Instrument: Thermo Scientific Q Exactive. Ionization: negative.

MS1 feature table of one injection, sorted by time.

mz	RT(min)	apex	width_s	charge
222.915	10.14	5.2e4	30	-
156.943	10.16	4.2e4	14	-
132.982	10.19	4.2e5	23	-
199.098	10.19	2.3e5	7	-
159.015	10.19	1.1e5	39	1
129.019	10.19	9.0e4	11	-
156.121	10.19	7.9e4	9	-
153.092	10.19	5.0e4	7	-
197.082	10.19	4.6e4	10	-
223.025	10.19	4.4e4	6	-
112.104	10.19	4.0e4	7	-
90.971	10.21	4.2e5	13	-
130.040	10.21	3.6e5	9	-
254.171	10.21	2.5e5	9	-
297.157	10.21	2.1e5	9	-
132.030	10.21	1.3e5	11	-
201.113	10.21	1.2e5	9	-
361.156	10.21	1.0e5	9	-
380.164	10.21	8.6e4	9	-
320.142	10.21	5.3e4	9	-
237.091	10.23	3.4e5	7	-
221.951	10.23	3.1e5	10	-
116.035	10.23	1.5e5	10	-
105.019	10.23	1.5e5	10	-
134.061	10.23	1.1e5	10	-
108.029	10.23	9.0e4	12	-
94.030	10.23	8.7e4	11	-
261.944	10.23	8.6e4	12	-
176.093	10.23	8.4e4	11	-
144.975	10.23	8.0e4	26	-
96.960	10.23	6.5e4	7	-
218.043	10.23	5.8e4	9	-
112.937	10.23	5.5e4	10	-
241.108	10.23	4.6e4	9	-
182.009	10.23	4.5e4	7	-
227.093	10.23	4.3e4	6	-
243.124	10.23	4.0e4	9	-
281.039	10.23	3.9e4	10	-
187.098	10.26	4.6e5	7	1
171.066	10.26	2.9e5	7	1
221.067	10.26	2.2e5	7	-
127.077	10.26	1.6e5	10	-
173.057	10.26	1.5e5	6	-
108.022	10.26	1.3e5	9	-
343.072	10.26	1.1e5	7	-
72.993	10.26	1.0e5	88	-
171.041	10.26	8.5e4	7	-
182.057	10.26	8.3e4	6	-
259.057	10.26	7.6e4	7	-
217.108	10.26	6.5e4	6	-
109.029	10.26	6.3e4	9	-
112.040	10.26	6.2e4	14	-
192.061	10.26	6.0e4	7	-
285.135	10.26	5.2e4	7	-
141.092	10.26	5.1e4	121	-
139.043	10.26	5.0e4	10	-
152.072	10.26	5.0e4	10	-
213.077	10.26	4.9e4	7	-
159.041	10.26	4.8e4	6	-
215.093	10.26	4.6e4	16	-
149.047	10.28	4.5e5	14	-
348.140	10.28	3.3e5	7	1
117.929	10.28	1.9e5	16	-
195.906	10.28	1.2e5	16	-
99.926	10.28	1.2e5	14	-
224.056	10.28	9.8e4	9	-
114.934	10.28	8.3e4	13	-
142.996	10.28	8.3e4	77	-
118.927	10.28	5.3e4	12	-
272.883	10.28	5.2e4	16	-
155.071	10.28	4.7e4	84	-
157.050	10.28	4.5e4	54	-
221.093	10.28	4.5e4	9	-
192.911	10.28	4.2e4	10	-
173.082	10.31	2.3e5	9	-
160.089	10.31	1.3e5	9	-
147.987	10.31	1.0e5	16	-
140.964	10.31	7.3e4	29	-
135.030	10.31	6.9e4	26	-
283.141	10.31	6.9e4	9	-
81.046	10.31	6.6e4	10	-
189.077	10.31	5.6e4	13	-
135.895	10.31	5.6e4	19	-
287.065	10.31	5.4e4	10	-
240.155	10.31	5.3e4	7	-
125.036	10.31	5.0e4	19	-
94.951	10.31	4.9e4	29	-
347.141	10.31	3.9e4	14	-
136.892	10.33	1.6e5	13	-
235.072	10.38	1.7e5	10	1
122.072	10.38	6.9e4	10	-
166.062	10.38	6.2e4	14	-
313.120	10.43	2.7e5	11	1
236.953	10.43	7.9e4	34	-
145.014	10.45	1.1e5	11	-
251.097	10.45	5.7e4	13	-
201.077	10.45	4.0e4	13	-
281.108	10.47	2.4e5	13	1
441.081	10.47	8.8e4	14	-
86.025	10.47	7.2e4	109	-
421.078	10.47	6.3e4	17	-
327.063	10.47	6.3e4	7	-
208.985	10.47	5.1e4	6	-
249.981	10.47	4.6e4	13	-
322.078	10.47	4.3e4	16	-
278.035	10.47	4.1e4	17	-
586.178	10.50	4.5e5	13	1
107.050	10.50	1.9e5	17	-
354.032	10.50	1.7e5	13	-
134.061	10.50	1.4e5	17	-
278.044	10.50	9.2e4	16	-
162.056	10.50	8.5e4	13	-
417.060	10.50	8.2e4	8	-
468.100	10.50	7.8e4	16	-
115.007	10.50	7.4e4	74	-
279.992	10.50	7.0e4	10	-
218.022	10.50	6.9e4	27	-
227.005	10.50	4.7e4	44	-
115.921	10.50	4.3e4	27	-
200.174	10.50	4.2e4	60	-
238.025	10.52	3.3e5	18	-
181.064	10.52	3.1e5	14	1
399.096	10.52	2.4e5	10	1
356.029	10.52	1.8e5	14	1
276.054	10.52	1.3e5	14	-
117.035	10.52	9.1e4	14	-
216.043	10.52	8.6e4	11	-
236.024	10.52	5.7e4	21	-
136.077	10.52	4.3e4	11	-
366.150	10.52	4.1e4	17	-
132.057	10.52	4.1e4	31	-
236.002	10.52	3.9e4	8	-
87.045	10.54	3.4e5	90	-
235.953	10.54	1.5e5	27	-
789.235	10.54	1.2e5	13	1
180.991	10.54	1.0e5	13	-
208.935	10.54	7.2e4	23	-
602.152	10.54	6.0e4	11	-
240.022	10.59	9.8e4	17	-
608.160	10.59	9.0e4	16	-
112.052	10.61	2.5e5	30	-
196.994	10.61	1.6e5	36	-
427.086	10.61	1.0e5	16	-
284.052	10.64	3.0e5	30	1
105.038	10.64	2.8e5	30	-
278.000	10.64	1.1e5	21	-
344.073	10.64	9.8e4	31	-
260.007	10.64	4.5e4	40	-
245.043	10.66	4.0e5	7	1
115.004	10.66	9.8e4	10	-
159.066	10.69	8.1e4	23	-
420.105	10.69	5.5e4	16	-
156.005	10.73	4.1e4	104	-
154.947	10.76	2.5e5	54	-
324.044	10.76	4.7e4	27	-
308.013	10.78	1.4e5	25	-
141.071	10.78	6.5e4	16	-
379.091	10.78	6.3e4	14	-
179.990	10.80	1.6e5	6	-
242.041	10.80	1.3e5	27	-
299.136	10.80	5.0e4	10	-
258.921	10.80	4.4e4	54	-
76.970	10.83	4.1e5	40	-
116.972	10.83	7.0e4	10	-
534.151	10.83	5.2e4	17	-
173.957	10.83	4.8e4	44	-
213.015	10.83	4.7e4	44	-
130.134	10.85	1.8e5	10	-
96.977	10.85	1.7e5	71	-
161.045	10.85	7.8e4	13	-
122.022	10.85	7.7e4	27	-
232.050	10.85	7.4e4	15	-
95.010	10.85	7.0e4	48	-
348.005	10.85	6.0e4	24	-
121.014	10.85	5.7e4	50	-
319.127	10.85	5.0e4	11	-
187.061	10.85	4.9e4	18	-
96.985	10.85	4.7e4	41	-
126.905	10.87	3.9e5	60	-
87.045	10.87	3.3e5	10	-
119.947	10.87	8.2e4	57	-
190.040	10.87	7.8e4	18	-
214.049	10.87	7.6e4	15	-
148.040	10.87	7.5e4	38	-
238.067	10.87	6.6e4	16	-
225.052	10.87	4.1e4	27	-
255.133	10.90	4.2e5	13	1
212.059	10.90	3.4e5	17	-
292.034	10.90	3.3e5	17	1
349.091	10.90	2.6e5	11	1
289.070	10.90	1.5e5	11	-
125.900	10.90	1.5e5	20	-
132.868	10.90	1.3e5	13	-
233.151	10.90	1.3e5	11	-
134.973	10.90	6.5e4	47	-
291.066	10.90	6.1e4	10	-
254.107	10.90	5.5e4	11	-
98.949	10.90	5.0e4	17	-
159.009	10.90	4.5e4	21	-
234.008	10.90	4.2e4	16	-
